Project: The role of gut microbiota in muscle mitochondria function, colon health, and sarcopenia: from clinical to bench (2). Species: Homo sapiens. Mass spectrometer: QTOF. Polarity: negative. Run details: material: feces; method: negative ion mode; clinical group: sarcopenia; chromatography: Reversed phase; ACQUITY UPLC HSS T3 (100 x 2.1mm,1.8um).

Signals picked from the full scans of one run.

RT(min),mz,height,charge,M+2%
5.90,433.009,5.3e2,-,-
5.90,455.206,5.0e2,-,-
5.90,553.318,4.5e2,-,-
5.90,78.959,3.6e2,-,-
5.90,377.199,3.5e2,-,-
5.90,758.412,3.5e2,-,-
5.90,211.132,3.3e2,-,-
5.90,585.307,3.3e2,-,-
5.90,222.831,3.2e2,-,-
5.90,401.086,3.0e2,-,-
5.90,593.168,4.4e2,-,-
5.90,456.093,3.8e2,-,-
5.90,245.895,3.3e2,-,-
5.91,454.096,5.4e2,-,-
5.92,477.331,4.1e2,-,-
5.92,243.161,3.6e2,-,-
5.92,397.168,3.4e2,-,-
5.92,528.269,2.8e2,-,-
5.93,227.129,1.1e3,-,-
5.93,589.234,6.4e2,-,-
5.93,223.840,6.1e2,-,-
5.93,257.174,4.4e2,-,-
5.93,587.217,3.9e2,-,-
5.93,103.977,3.5e2,-,-
5.93,241.144,3.2e2,-,-
5.94,605.296,1.1e3,1,-
5.94,211.947,4.2e2,-,-
5.94,256.822,3.7e2,-,-
5.94,166.866,3.2e2,-,-
5.95,527.267,8.4e2,-,-
5.95,640.243,8.0e2,-,-
5.95,501.318,2.9e2,-,-
5.95,268.953,3.8e2,-,-
5.95,222.835,3.7e2,-,-
5.96,509.217,6.1e2,-,-
5.97,514.123,8.9e2,-,-
5.97,549.094,5.6e2,-,-
5.97,157.053,4.4e2,-,-
5.97,463.306,4.3e2,-,-
5.97,467.122,3.9e2,-,-
5.97,125.874,2.5e2,-,-
5.98,407.139,1.0e3,-,-
5.98,473.110,8.9e2,-,-
5.98,572.212,5.3e2,-,-
5.98,255.158,3.7e2,-,-
5.98,409.136,3.6e2,-,-
5.99,483.204,6.8e2,-,-
5.99,224.061,3.2e2,-,-
5.99,110.984,2.8e2,-,-
6.00,983.990,4.1e2,-,-
6.00,158.847,3.8e2,-,-
6.00,486.224,3.6e2,-,-
6.00,652.294,2.5e2,-,-
6.00,188.137,6.7e2,-,-
6.00,170.886,3.9e2,-,-
6.00,569.310,3.7e2,-,-
6.00,421.258,3.6e2,-,-
6.00,364.937,2.6e2,-,-
6.01,225.926,1.6e3,-,-
6.01,257.082,1.3e3,-,-
6.01,385.168,7.5e2,-,-
6.01,587.205,2.5e2,-,-
6.02,197.903,5.4e2,-,-
6.02,217.850,4.5e2,-,-
6.02,224.827,3.7e2,-,-
6.02,239.084,3.1e2,-,-
6.03,317.149,4.0e2,-,-
6.03,194.956,3.4e2,-,-
6.04,315.628,3.3e2,-,-
6.04,591.312,2.9e2,-,-
6.05,167.144,5.9e2,-,-
6.05,528.270,2.8e2,-,-
6.05,251.126,1.4e3,-,-
6.05,389.985,8.6e2,-,-
6.05,356.006,8.5e2,-,-
6.05,330.087,7.0e2,-,-
6.06,354.009,1.4e3,-,-
6.06,391.982,9.1e2,-,-
6.06,448.305,8.9e2,1,-
6.06,529.281,7.0e2,-,-
6.06,955.968,4.7e2,-,-
6.06,531.297,3.1e2,-,-
6.06,241.793,3.1e2,-,-
6.07,315.127,9.0e2,-,-
6.07,210.949,6.9e2,-,-
6.07,241.144,3.6e2,-,-
6.08,590.304,5.0e2,-,-
6.09,243.160,2.9e2,-,-
6.09,78.959,2.7e2,-,-
6.10,243.899,9.0e2,-,-
6.10,368.161,3.0e2,-,-
6.10,495.331,1.7e3,1,-
6.10,232.059,4.4e2,-,-
6.10,222.832,4.2e2,-,-
6.11,216.880,5.5e2,-,-
6.11,220.846,5.0e2,-,-
6.11,218.877,3.4e2,-,-
6.11,256.821,3.2e2,-,-
6.11,520.908,3.2e2,-,-
6.12,443.256,1.2e3,-,-
6.12,255.152,6.6e2,-,-
6.12,203.832,4.8e2,-,-
6.12,316.133,4.6e2,-,-
6.12,541.246,3.8e2,-,-
6.12,397.168,3.5e2,-,-
6.13,287.223,1.3e3,-,-
6.13,554.202,5.9e2,-,-
6.13,487.340,5.2e2,-,-
6.13,245.895,4.6e2,-,-
6.13,465.321,3.8e2,-,-
6.13,445.253,3.8e2,-,-
6.14,470.274,6.4e2,-,-
6.14,482.285,3.2e2,-,-
6.14,194.083,3.2e2,-,-
6.14,103.977,3.1e2,-,-
6.15,451.128,4.1e2,-,-
6.15,201.025,3.3e2,-,-
6.15,572.185,7.7e2,-,-
6.16,569.208,1.2e3,1,-
6.17,965.469,1.6e3,1,-
6.17,943.488,1.3e3,1,-
6.17,591.189,6.9e2,-,-
6.17,529.199,6.4e2,-,-
6.17,443.209,5.0e2,-,-
6.17,633.283,4.3e2,-,-
6.17,153.868,3.1e2,-,-
6.18,509.199,3.3e2,-,-
6.19,1061.548,3.2e2,-,-
6.20,589.301,1.3e3,-,-
6.20,301.155,1.0e3,-,-
6.21,405.263,8.9e2,-,-
6.21,674.073,3.3e2,-,-
6.22,411.216,1.0e3,-,-
6.22,597.229,8.2e2,-,-
6.22,635.175,7.5e2,-,-
6.22,1009.454,6.8e2,1,-
6.22,1053.442,5.6e2,-,-
6.22,129.092,5.5e2,-,-
6.22,167.108,5.3e2,-,-
6.22,285.124,4.4e2,-,-
6.22,679.164,3.5e2,-,-
6.23,985.458,1.5e3,1,-
6.23,640.092,5.1e2,-,-
6.23,642.089,4.9e2,-,-
6.24,975.471,8.8e2,1,-
6.24,573.186,7.6e2,-,-
6.24,520.909,2.7e2,-,-
6.25,204.030,5.7e2,-,-
6.25,571.329,4.6e2,-,-
6.25,249.015,9.5e2,-,-
6.25,159.045,4.6e2,-,-
6.27,929.466,1.5e3,1,25
6.27,915.449,6.7e2,-,-
6.27,299.185,6.5e2,-,-
6.27,465.194,4.9e2,-,-
6.27,555.192,3.6e2,-,-
6.27,203.832,2.9e2,-,-
6.28,913.434,7.6e2,1,-
6.28,553.174,6.2e2,-,-
6.28,542.199,4.0e2,-,-
6.28,539.225,3.3e2,-,-
6.28,525.249,2.4e2,-,-
6.29,925.437,8.4e2,-,-
6.29,363.941,3.3e2,-,-
6.30,1043.470,1.3e3,1,-
6.30,413.165,6.2e2,-,-
6.30,673.164,5.3e2,-,-
6.30,736.078,5.1e2,-,-
6.30,634.218,5.1e2,-,-
6.30,687.231,4.0e2,-,-
6.30,589.233,1.6e3,1,-
6.30,335.131,1.4e3,-,-
6.30,519.121,1.3e3,-,-
6.30,618.224,1.2e3,1,-
6.30,698.102,1.0e3,1,70
6.30,671.206,9.9e2,-,-
6.30,179.086,9.9e2,-,-
6.30,127.007,8.5e2,-,-
6.30,571.220,8.3e2,1,-
6.30,521.119,5.1e2,-,-
6.30,587.217,4.8e2,-,-
6.30,734.079,4.4e2,-,-
6.30,486.021,4.2e2,-,-
6.30,195.082,3.9e2,-,-
6.31,521.078,7.2e2,-,-
6.31,187.065,6.5e2,-,-
6.31,157.054,5.8e2,-,-
6.31,581.994,5.5e2,-,-
6.31,479.111,5.4e2,-,-
6.31,337.128,4.6e2,-,-
6.31,658.216,4.5e2,-,-
6.31,239.085,3.1e2,-,-
6.31,915.380,3.0e2,-,-
6.32,405.263,8.0e2,-,-
6.32,565.282,7.7e2,1,-
6.32,583.991,5.4e2,-,-
6.32,539.089,4.1e2,-,-
6.32,201.025,3.7e2,-,-
6.33,495.331,5.6e2,-,-
6.34,329.232,4.1e2,-,-
6.34,241.793,2.6e2,-,-
6.34,223.840,3.5e2,-,-
6.35,393.193,4.0e2,-,-
6.35,198.907,2.7e2,-,-
6.37,675.321,1.1e3,2,-
6.37,693.310,7.4e2,2,-
6.37,211.946,2.7e2,-,-
6.38,559.253,5.3e2,-,-
6.38,615.282,3.8e2,-,-
6.38,514.290,3.0e2,-,-
6.39,1035.637,7.6e2,1,-
6.39,526.301,6.7e2,-,-
6.39,680.154,5.2e2,-,-
6.39,463.305,9.8e2,1,-
6.39,911.445,7.2e2,2,-
6.39,591.189,5.3e2,-,-
6.39,678.156,5.1e2,-,-
6.39,603.251,4.7e2,-,-
6.39,935.551,4.6e2,-,-
6.39,602.292,4.3e2,-,-
6.40,965.469,1.3e3,1,-
6.40,511.235,7.8e2,1,-
6.40,285.207,4.0e2,-,-
6.40,135.895,3.3e2,-,-
6.41,943.487,1.2e3,1,-
6.41,572.184,7.8e2,-,-
6.42,908.879,3.8e2,-,-
6.42,327.217,3.6e2,-,-
6.42,110.984,3.5e2,-,-
6.42,1061.546,3.3e2,-,-
6.43,569.208,8.7e2,-,-
6.44,141.128,7.9e2,-,-
6.44,376.186,4.1e2,-,-
6.44,509.197,2.4e2,-,-
6.45,316.133,2.8e2,-,-
6.46,241.793,3.6e2,-,-
6.47,317.149,5.0e2,-,-
6.47,187.134,3.2e2,-,-
6.48,636.234,1.4e3,1,-
6.48,587.285,6.2e2,-,-
6.48,1045.485,4.2e2,-,-
6.49,415.215,1.1e3,-,-
6.49,481.208,6.8e2,-,-
6.49,890.457,6.0e2,-,-
6.49,289.156,3.6e2,-,-
6.49,257.170,2.8e2,-,-
6.49,418.213,1.6e3,1,-
6.49,416.197,1.1e3,1,-
6.49,243.899,9.9e2,-,-
6.49,888.443,5.4e2,-,-
6.49,479.193,4.7e2,-,-
6.49,201.025,3.5e2,-,-
6.50,407.279,6.2e2,-,-
6.50,454.188,6.2e2,-,-
6.50,491.206,5.9e2,-,-
6.50,315.628,2.7e2,-,-
6.51,329.233,1.1e3,-,-
6.51,216.880,5.2e2,-,-
6.51,268.953,4.4e2,-,-
6.51,155.865,3.2e2,-,-
6.52,117.020,4.0e2,-,-
6.52,145.864,3.6e2,-,-
6.53,146.966,1.1e3,-,-
6.53,705.280,4.8e2,-,-
6.53,393.276,3.9e2,-,-
6.53,217.850,2.7e2,-,-
6.54,509.346,4.5e2,-,-
6.54,218.876,4.3e2,-,-
6.54,411.183,1.2e3,1,-
6.54,170.887,4.8e2,-,-
6.54,103.977,4.0e2,-,-
6.54,198.907,3.8e2,-,-
6.54,223.840,3.7e2,-,-
6.54,408.165,3.7e2,-,-
6.54,509.196,3.4e2,-,-
6.54,257.173,3.2e2,-,-
6.54,220.845,2.9e2,-,-
6.55,291.159,1.1e3,-,-
6.55,201.834,5.4e2,-,-
6.55,183.139,5.1e2,-,-
6.55,592.237,4.3e2,-,-
6.55,336.144,4.1e2,-,-
6.55,345.170,3.5e2,-,-
6.56,554.321,6.4e2,-,-
6.56,178.834,5.4e2,-,-
6.56,197.904,5.0e2,-,-
6.56,245.895,3.8e2,-,-
6.56,983.989,3.5e2,-,-
6.57,143.108,1.5e3,-,-
6.57,316.133,3.8e2,-,-
6.58,525.251,5.6e2,1,-
6.58,203.832,3.8e2,-,-
6.58,254.622,3.8e2,-,-
6.58,529.210,3.7e2,-,-
6.58,224.827,2.5e2,-,-
6.59,419.275,6.6e2,-,-
6.59,433.117,1.2e3,1,-
6.59,370.177,4.8e2,-,-
6.59,510.252,4.1e2,-,-
6.59,467.297,3.5e2,-,-
6.60,461.289,6.1e2,-,-
6.60,524.287,5.3e2,-,-
6.60,571.222,5.2e2,-,-
6.60,523.236,2.9e2,-,-
6.61,59.015,7.3e2,-,-
6.61,485.220,4.7e2,-,-
6.61,363.941,3.3e2,-,-
6.62,457.282,9.7e2,-,-
6.62,413.125,7.0e2,-,-
6.62,968.453,3.8e2,-,-
6.62,578.296,3.6e2,-,-
6.62,565.282,3.0e2,-,-
6.63,533.100,1.6e3,-,-
6.63,363.137,1.2e3,-,-
6.63,159.051,1.2e3,-,-
6.63,595.974,1.1e3,1,-
6.63,537.057,6.4e2,-,-
6.63,113.999,4.8e2,-,-
6.63,893.552,4.5e2,-,-
6.63,549.126,4.3e2,-,-
6.63,945.328,3.4e2,-,-
6.64,597.971,1.6e3,1,39
6.64,536.069,8.7e2,-,-
6.64,929.361,8.6e2,1,51
6.64,535.097,5.6e2,-,-
6.64,365.134,3.6e2,-,-
6.64,529.282,3.5e2,-,-
6.64,134.870,3.1e2,-,-
6.65,943.487,1.4e3,1,25
6.65,965.468,1.3e3,1,-
6.65,569.312,4.1e2,-,-
6.65,941.471,3.1e2,-,-
6.66,963.454,3.9e2,-,-
6.66,443.210,3.9e2,-,-
6.67,405.263,8.4e2,-,-
6.67,389.268,4.8e2,-,-
6.67,652.228,3.6e2,-,-
6.68,909.572,8.0e2,1,-
6.68,468.259,4.1e2,-,-
6.69,473.302,1.7e3,1,26
6.69,255.159,1.2e3,-,-
6.69,500.321,8.7e2,-,-
6.69,224.028,7.5e2,-,-
6.69,470.274,9.3e2,-,-
6.69,443.255,5.4e2,-,-
6.69,225.026,3.7e2,-,-
6.69,227.165,3.5e2,-,-
6.70,327.217,7.3e2,-,-
6.71,243.159,5.9e2,-,-
6.71,397.166,4.1e2,-,-
6.71,396.229,2.9e2,-,-
6.72,223.840,4.0e2,-,-
6.72,172.883,3.8e2,-,-
6.72,224.826,3.0e2,-,-
6.74,117.020,3.7e2,-,-
6.74,454.202,7.0e2,-,-
6.74,222.831,3.2e2,-,-
6.74,375.089,3.1e2,-,-
6.74,257.174,3.0e2,-,-
6.75,201.025,3.8e2,-,-
6.76,312.106,1.7e3,-,-
6.76,589.234,1.3e3,1,-
6.76,209.118,5.3e2,-,-
6.76,328.071,4.8e2,-,-
6.76,571.222,4.5e2,-,-
6.76,419.274,4.0e2,-,-
6.76,652.229,3.9e2,-,-
6.76,281.248,3.9e2,-,-
6.76,98.002,3.6e2,-,-
6.77,309.131,6.1e2,-,-
6.77,634.217,5.6e2,-,-
6.77,285.087,5.2e2,-,-
6.77,325.097,3.8e2,-,-
6.79,417.321,6.8e2,-,-
6.79,591.200,6.1e2,-,-
6.79,974.492,4.4e2,-,-
6.79,463.305,9.6e2,-,-
6.79,389.268,5.8e2,-,-
6.79,911.496,5.1e2,-,-
6.79,947.473,4.8e2,-,-
6.80,511.272,1.3e3,1,-
6.80,225.926,1.1e3,-,-
6.80,527.183,3.4e2,-,-
6.80,223.840,3.3e2,-,-
6.80,114.934,3.0e2,-,-
6.81,323.127,4.8e2,-,-
6.81,529.282,3.9e2,-,-
6.82,554.202,1.2e3,-,-
6.82,567.297,4.2e2,-,-
6.83,425.199,8.9e2,-,-
6.83,497.293,3.7e2,-,-
6.84,357.173,1.2e3,-,-
6.84,309.130,7.1e2,-,-
6.84,285.087,6.3e2,-,-
6.84,502.206,6.0e2,-,-
6.84,391.066,4.5e2,-,-
6.84,589.174,4.1e2,-,-
6.84,555.206,3.8e2,-,-
6.85,209.118,1.6e3,-,-
6.85,477.245,1.4e3,-,-
